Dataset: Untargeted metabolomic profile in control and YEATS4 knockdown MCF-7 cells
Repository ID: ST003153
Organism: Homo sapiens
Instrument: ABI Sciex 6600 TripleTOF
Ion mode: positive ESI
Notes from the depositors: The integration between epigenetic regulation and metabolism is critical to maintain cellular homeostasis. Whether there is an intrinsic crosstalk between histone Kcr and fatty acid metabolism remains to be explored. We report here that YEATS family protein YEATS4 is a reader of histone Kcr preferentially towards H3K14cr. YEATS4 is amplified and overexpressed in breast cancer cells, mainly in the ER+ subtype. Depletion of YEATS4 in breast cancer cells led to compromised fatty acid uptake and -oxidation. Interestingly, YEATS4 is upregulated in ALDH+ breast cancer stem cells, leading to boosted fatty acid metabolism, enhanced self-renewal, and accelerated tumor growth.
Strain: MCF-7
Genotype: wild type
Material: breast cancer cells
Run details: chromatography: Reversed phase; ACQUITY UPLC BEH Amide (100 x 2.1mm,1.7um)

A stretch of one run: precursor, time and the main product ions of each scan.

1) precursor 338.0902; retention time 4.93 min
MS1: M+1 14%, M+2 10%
strong (>30%): 104.111
medium (5-30%): 56.049 70.067 86.100 93.084 118.086 126.060 158.085 160.898 162.964 168.083 182.084 186.065 212.960 213.138 220.034 221.042 226.184 239.083 279.010 308.288 313.748 338.090
weak (<5%): 214.902 218.166 219.767 221.797 223.756

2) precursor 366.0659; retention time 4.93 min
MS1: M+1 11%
strong (>30%): 70.065 116.075
weak (<5%): 86.099 253.143

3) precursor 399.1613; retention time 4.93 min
strong (>30%): 57.071 70.067 71.083 80.986 97.032 102.056 116.075 127.090 136.068 217.954 250.109 255.074 256.974 296.686 336.982 385.941
medium (5-30%): 242.307 244.173 244.781 244.986 248.279 251.217 253.183 254.029 254.823 258.995 260.145 266.170

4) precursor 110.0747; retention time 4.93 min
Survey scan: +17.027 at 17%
strong (>30%): 40.959 43.914 49.006 51.979 56.051 57.914 58.980 61.951 66.039 67.099 80.939 82.056 83.063 84.051 86.097 87.966 90.959 93.043 95.075 97.906 98.944 100.987 106.988

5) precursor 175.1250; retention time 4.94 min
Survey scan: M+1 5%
strong (>30%): 70.067 84.047
medium (5-30%): 56.051 60.055

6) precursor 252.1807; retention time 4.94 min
strong (>30%): 70.067 84.048 101.062 155.124 196.973
medium (5-30%): 56.965 82.028 90.904 110.071 120.086 138.092 148.102 151.100 155.800 155.965 158.991 159.133 160.097 160.913 161.045 162.056 163.120 164.136 165.046 178.050 189.151 223.983 227.049

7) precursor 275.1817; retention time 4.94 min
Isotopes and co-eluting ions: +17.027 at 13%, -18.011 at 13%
strong (>30%): 46.066 46.995 70.065 72.082 74.010 86.006 88.095 94.915 97.081 98.977 115.092 116.074 142.093 144.107 158.094 160.019 163.997 187.129 188.097 203.161 222.029 275.180
medium (5-30%): 165.950 167.022 168.041 171.088 175.042 176.143

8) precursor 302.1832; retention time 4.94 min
strong (>30%): 70.067 72.083 169.143
medium (5-30%): 44.034 50.023 69.072 83.870 88.090 116.075 118.087 127.090 130.051 147.991 163.012 172.942 184.083 185.102 186.075 187.779 194.200 197.127 206.014 220.038 228.983 232.758 248.062 250.231 254.061

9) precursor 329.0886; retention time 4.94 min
strong (>30%): 98.987
medium (5-30%): 50.064 70.067 72.081 77.025 93.047 97.987 116.078 130.046 139.052 139.875 154.026 154.961 155.981 162.095 196.039 196.910 198.068 206.110 214.044 227.206 236.063 266.104 267.796 269.102 271.109 284.298 326.381

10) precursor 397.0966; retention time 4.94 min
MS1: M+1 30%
strong (>30%): 70.067 78.087 93.953 98.986 116.071 132.106 149.938 158.107 176.878 199.179 213.136 220.044 235.125 243.900 250.129 252.091 253.071 259.123 289.243 290.169 296.209 312.288 324.075 328.992 329.155 337.075 375.170 380.908

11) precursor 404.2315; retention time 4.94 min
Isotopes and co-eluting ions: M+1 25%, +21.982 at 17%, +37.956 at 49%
strong (>30%): 86.097 143.123 186.094 197.139 199.230 271.187 299.174
medium (5-30%): 57.042 73.068 87.889 116.075 129.064 141.073 171.126 200.158 202.947 219.146 223.149 227.107 228.154 249.751 254.155 281.016 287.098 310.691 338.796 386.209 399.203

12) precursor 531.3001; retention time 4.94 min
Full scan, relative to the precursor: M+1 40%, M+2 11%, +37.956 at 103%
strong (>30%): 86.101 116.074 203.115 268.148 304.159 329.195 363.181 370.210 380.206 381.185 388.231 398.218 416.223 531.304
medium (5-30%): 52.997 129.107 171.112 186.092 200.142 213.906 228.148 244.104 269.944 311.177 326.163 348.778 353.194 366.703

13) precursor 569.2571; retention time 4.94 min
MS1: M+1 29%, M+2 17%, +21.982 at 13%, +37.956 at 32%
strong (>30%): 569.261
medium (5-30%): 78.100 157.159 179.055 181.067 187.060 200.118 240.918 258.003 260.254 356.283 362.110 375.175 380.181 385.949 389.048 396.107 403.260 411.021 415.948 416.237 424.490 461.742 471.056 472.189 473.757 487.023 525.042

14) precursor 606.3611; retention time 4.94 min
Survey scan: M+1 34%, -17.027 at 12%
strong (>30%): 606.355
medium (5-30%): 79.986 106.929 144.157 170.049 193.875 254.159 271.938 347.989 401.228 444.899 447.765 448.928 451.125 452.108 453.807 507.261 514.252 523.311 525.238 538.941 546.120 562.674 569.254 569.358 571.345 595.170 604.484

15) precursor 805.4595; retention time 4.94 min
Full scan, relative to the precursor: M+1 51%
strong (>30%): 40.962 75.895 176.882 373.726 380.064 404.816 480.720 602.585 606.375 635.967 665.560 708.492 729.937 763.546
medium (5-30%): 54.068 55.954 57.990 575.070 577.100 577.299 578.367 579.003 580.922 583.519 585.174 586.517 586.626 586.851

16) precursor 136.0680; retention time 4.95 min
strong (>30%): 65.043 91.056 119.041 136.067
medium (5-30%): 41.041 43.044 45.919 47.029 48.055 49.971 53.999 55.947 60.919 63.026 67.032 69.082 70.062 77.040 78.109 79.023 81.950 84.971 86.073 92.026 94.042 107.054 108.088 109.021

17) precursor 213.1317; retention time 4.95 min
strong (>30%): 70.067
medium (5-30%): 116.072

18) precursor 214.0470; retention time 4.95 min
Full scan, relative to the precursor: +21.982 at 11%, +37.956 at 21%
strong (>30%): 70.064 98.976
medium (5-30%): 54.985 71.074 95.062 105.999 136.011 154.021
weak (<5%): 40.963 44.049 56.967 71.953 82.013 116.075 117.080 154.935 155.110 196.053

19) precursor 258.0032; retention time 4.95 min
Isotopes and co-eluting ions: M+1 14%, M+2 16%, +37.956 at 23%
strong (>30%): 70.065 86.063 98.979
medium (5-30%): 79.053 84.045 91.120 95.074 99.987 101.025 126.011 131.040 138.005 150.086 151.057 152.041 152.838 153.093 155.035 156.069 156.986 159.006 159.992 166.017 168.081 168.203 180.038 198.075 240.061

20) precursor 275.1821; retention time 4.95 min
strong (>30%): 41.020 46.068 70.074 84.049 88.088 97.031 98.092 98.983 102.059 113.961 115.093 116.075 130.043 155.033 158.138 176.873 183.038 185.185 187.102 188.099 203.157 275.185
medium (5-30%): 44.995 51.999 55.015 184.098 186.054 190.225

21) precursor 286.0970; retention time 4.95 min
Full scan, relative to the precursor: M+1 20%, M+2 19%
strong (>30%): 134.066 149.073 150.062 152.076 165.072 166.077 223.086 237.088 240.116
medium (5-30%): 71.089 85.069 94.925 116.068 119.061 122.068 123.064 136.080 148.078 151.060 167.082 171.025 174.010 175.087 176.100 202.869 219.082 220.090 238.101

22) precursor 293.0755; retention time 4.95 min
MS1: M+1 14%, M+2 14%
strong (>30%): 72.085 73.083 94.929 101.060 103.051 112.043 118.090 170.065 176.882 177.206 177.878 178.137 180.833 183.976 185.133 187.803 188.018 188.885 191.116 193.818 194.886 196.230 198.178 199.850 200.932 201.913 205.083 208.188

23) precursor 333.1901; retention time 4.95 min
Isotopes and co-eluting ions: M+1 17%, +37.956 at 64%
strong (>30%): 86.099
medium (5-30%): 87.055 115.053 176.877 201.129 256.029
weak (<5%): 44.051 60.050 116.072 119.062 143.122 152.077 175.126 230.145 250.910 306.292

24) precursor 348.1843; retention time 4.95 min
strong (>30%): 60.052 70.067 86.092 98.986 104.055 112.055 116.077 136.068 146.074 156.979 158.098 174.067 175.126 180.085 204.795 302.155 316.875 345.780
medium (5-30%): 225.145 225.817 227.832 228.042 229.170 231.736 232.036 236.876 238.156 246.866

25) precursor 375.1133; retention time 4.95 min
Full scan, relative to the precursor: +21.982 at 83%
strong (>30%): 160.909 176.882 257.026 276.826
medium (5-30%): 116.068 136.062 157.826 221.922 222.222 223.264 228.281 231.114 232.745 234.827 238.199 238.883 239.176 240.057 246.195 247.971 249.139 255.164 263.771 264.134 264.986 265.094 314.099 348.167

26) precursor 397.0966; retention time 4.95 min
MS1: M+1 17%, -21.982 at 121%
strong (>30%): 94.931 100.077 105.120 106.083 116.071 141.104 160.886 176.893 194.047 213.126 236.895 238.887 246.923 248.199 250.120 250.738 252.002 252.926 253.199 255.222 255.795 256.974 258.827 259.117 262.278 263.782 313.128 340.088

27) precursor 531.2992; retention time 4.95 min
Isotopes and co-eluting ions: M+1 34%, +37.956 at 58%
strong (>30%): 56.080 116.068 171.093 176.884 200.114 203.107 228.150 236.156 261.993 268.143 277.159 282.887 315.176 329.198 334.876 344.214 354.190 359.372 363.184 370.219 380.217 380.412 388.231 398.216 416.238 471.038 513.048 513.312

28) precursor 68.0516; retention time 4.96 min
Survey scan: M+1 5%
strong (>30%): 68.054
medium (5-30%): 41.043 42.977 47.900 48.027 50.902 52.535 54.816 55.229 55.359 56.628 57.026 57.306 59.295 61.333 61.574 62.261 64.261 65.004 65.283 65.641 65.956 66.173 66.460

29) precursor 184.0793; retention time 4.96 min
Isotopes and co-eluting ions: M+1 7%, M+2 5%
strong (>30%): 110.074
medium (5-30%): 60.082 68.051 83.064 86.096 93.044 95.062 98.986 101.014 111.008 125.002
weak (<5%): 56.051 71.076 81.044 91.065 101.972 119.058 149.048 166.043

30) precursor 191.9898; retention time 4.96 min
strong (>30%): 43.020 73.013 82.002 83.001 84.045 86.103 95.062 110.073 111.005 120.081 146.098 182.918
medium (5-30%): 40.962 42.018 45.039 50.964 51.908 59.050 62.013 64.008 66.075 66.963 70.070 71.077 72.045 116.133 119.050 123.128

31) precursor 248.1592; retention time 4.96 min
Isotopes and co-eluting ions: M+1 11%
strong (>30%): 85.030 103.039
medium (5-30%): 44.902 59.050 60.082 70.067 87.049 94.930 96.030 97.135 98.969 111.887 116.079 133.964 136.123 144.108 162.108 187.196 189.091 205.985 228.071
weak (<5%): 153.831 157.064 160.124 167.073 167.213 169.831 170.944

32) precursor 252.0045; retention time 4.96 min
strong (>30%): 43.018 85.030 99.057 101.069 103.044 111.054 134.061 148.044 151.088 153.072 169.115 173.095 180.140 235.196
medium (5-30%): 156.070 159.968 161.070 165.039 170.168 175.936 176.160 176.905 178.062 179.117 188.111 192.962 193.093 196.863

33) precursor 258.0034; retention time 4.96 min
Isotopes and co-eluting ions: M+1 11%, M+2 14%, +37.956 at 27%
strong (>30%): 98.977
medium (5-30%): 70.067 73.035 81.073 83.040 102.016 110.993 125.002 152.065 154.814 155.026 160.037 161.186 163.095 164.118 166.177 168.039 169.061 175.171 176.012 177.112 178.785 178.982 180.038 182.177 184.085 187.154 199.084

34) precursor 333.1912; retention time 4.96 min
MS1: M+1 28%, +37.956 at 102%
strong (>30%): 86.097
medium (5-30%): 72.084 87.059 98.979 115.050 116.079 143.125 157.073 171.106 176.880 256.000 258.158
weak (<5%): 197.135 201.083 211.155 213.110 214.163 215.018 219.134 220.927 227.088 228.010 228.146 230.158 230.282 231.786 235.258 235.860

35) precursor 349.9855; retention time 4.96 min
strong (>30%): 86.103 120.072 147.081 178.880 191.984 212.052 212.839 219.113 221.805 222.836 223.012 224.088 224.191 231.285 234.197 236.869 241.055 247.014 250.781 250.908 251.763 255.267 258.134 258.294 263.958 265.023 271.102 274.207

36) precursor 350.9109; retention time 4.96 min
strong (>30%): 94.934 95.972 123.061 136.944 178.884 252.924 260.168 292.957 329.775
medium (5-30%): 228.993 235.856 236.152 247.944 248.930 250.845 250.997 255.995 256.157 257.019 261.007 261.223 265.000 267.240 267.985 271.171 271.773 272.863 273.319

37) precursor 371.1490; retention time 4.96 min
strong (>30%): 57.073 75.986 101.060 111.047 129.059 143.004 176.882 352.267 371.149
medium (5-30%): 234.918 236.221 237.226 238.162 239.122 239.876 240.792 240.896 241.066 242.062 247.827 249.121 249.778 251.734 253.112 253.960 256.965 258.206 259.809

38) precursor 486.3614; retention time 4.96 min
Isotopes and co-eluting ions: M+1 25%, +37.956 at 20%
strong (>30%): 469.326 486.357
medium (5-30%): 69.073 70.068 72.101 72.899 116.077 152.844 211.169 232.049 275.134 292.972 294.849 298.232 299.369 299.877 307.233 308.036 310.075 310.711 313.280 315.131 324.181 350.150 355.249 365.964 373.286 432.700

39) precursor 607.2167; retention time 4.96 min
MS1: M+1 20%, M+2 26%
strong (>30%): 99.109 99.954 160.909 173.101 176.873 279.022 289.942 300.805 420.751 421.767 469.810 486.357 515.154 524.710 533.188 545.795 563.181 577.202 589.196
medium (5-30%): 404.344 407.411 408.793 409.291 410.147 410.910 411.443 417.233 418.376

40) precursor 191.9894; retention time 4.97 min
strong (>30%): 44.962 53.956 58.906 62.917 68.082 71.898 72.045 74.903 76.884 82.081 83.023 84.044 85.060 87.047 94.088 95.978 101.941 104.885 110.064 129.865 129.973 130.090 130.830 133.082 133.825 141.124 142.923 174.106

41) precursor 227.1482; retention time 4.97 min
strong (>30%): 84.083
weak (<5%): 82.071

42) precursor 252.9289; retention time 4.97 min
strong (>30%): 84.083 94.934 96.085 96.929 123.056 159.060 165.954 178.882 209.038
medium (5-30%): 158.818 162.176 162.925 166.875 166.980 168.148 173.136 177.009 186.969 187.110 189.172 190.006 190.192 190.798 191.231 200.812 200.986 201.119 205.091

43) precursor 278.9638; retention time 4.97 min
strong (>30%): 149.029
medium (5-30%): 57.073 201.049
weak (<5%): 178.878

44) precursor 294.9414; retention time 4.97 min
strong (>30%): 40.966 57.073 98.066 136.947 149.030 176.869 178.875 201.053 234.836 279.097
medium (5-30%): 45.994 180.108 181.876 183.873 185.016 186.873 188.063 188.863 192.112 195.821 198.889 199.858 203.141 205.957 206.819 208.206 211.083 213.153

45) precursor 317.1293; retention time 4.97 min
strong (>30%): 176.886 178.878
medium (5-30%): 40.965 119.088 147.086 162.905 192.095 200.122 202.189 205.776 207.036 207.201 208.929 213.206 214.958 215.077 215.244 219.188 220.756 220.885 221.956 225.859 225.962 227.181 229.745 230.941 232.184 232.900

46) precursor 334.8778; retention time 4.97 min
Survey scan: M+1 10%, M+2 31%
strong (>30%): 94.930 176.880
medium (5-30%): 90.938 136.940 138.946 178.886 234.913 236.899 242.224 244.858
weak (<5%): 211.030 211.155 211.913 212.206 213.069 213.822 216.237 217.956 220.109 220.927 224.286 224.983 225.764 226.049 226.988 231.010 231.813 233.855

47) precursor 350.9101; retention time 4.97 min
strong (>30%): 94.931 104.053 110.073 164.111 207.032 237.161 291.235 301.923 331.958
medium (5-30%): 214.902 215.932 217.137 223.252 235.899 239.855 241.230 243.982 251.070 251.897 252.926 254.224 256.922 257.033 257.285 258.027 259.110 263.029 264.785

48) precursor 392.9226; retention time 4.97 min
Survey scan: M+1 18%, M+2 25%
strong (>30%): 70.065 86.019 94.022 112.084 116.072 123.146 123.852 136.952 176.884 178.878 196.873 226.072 241.765 242.723 252.095 259.898 260.771 263.971 264.232 269.012 281.999 293.944 325.179 332.749 334.153 359.364 376.270 385.240

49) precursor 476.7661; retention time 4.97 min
strong (>30%): 176.886
medium (5-30%): 52.904 97.989 178.880 220.921 237.241 240.194 257.969 276.845 278.824 286.292 314.804 316.800 333.411 334.801 342.953 351.300 370.773 385.210 405.696 414.739
weak (<5%): 305.963 307.780 311.085 312.827 316.127 318.907 319.246

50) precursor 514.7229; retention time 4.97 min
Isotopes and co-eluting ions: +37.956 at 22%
strong (>30%): 160.907 176.880 178.875 220.914 314.802 316.802 318.902 372.767 416.757 452.712
medium (5-30%): 179.217 203.965 231.082 260.898 309.103 312.768 333.863 334.716 334.875 339.966 341.133 352.159 370.759 403.768 406.767 414.742 465.018 470.703

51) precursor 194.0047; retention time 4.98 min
strong (>30%): 40.963 49.977 54.011 58.994 63.931 65.045 66.041 70.031 77.882 78.032 79.881 82.885 85.015 86.062 87.049 112.022 130.035 130.160 132.056 133.098 134.068 134.995 136.085 136.835 139.067 148.042 152.076 177.011
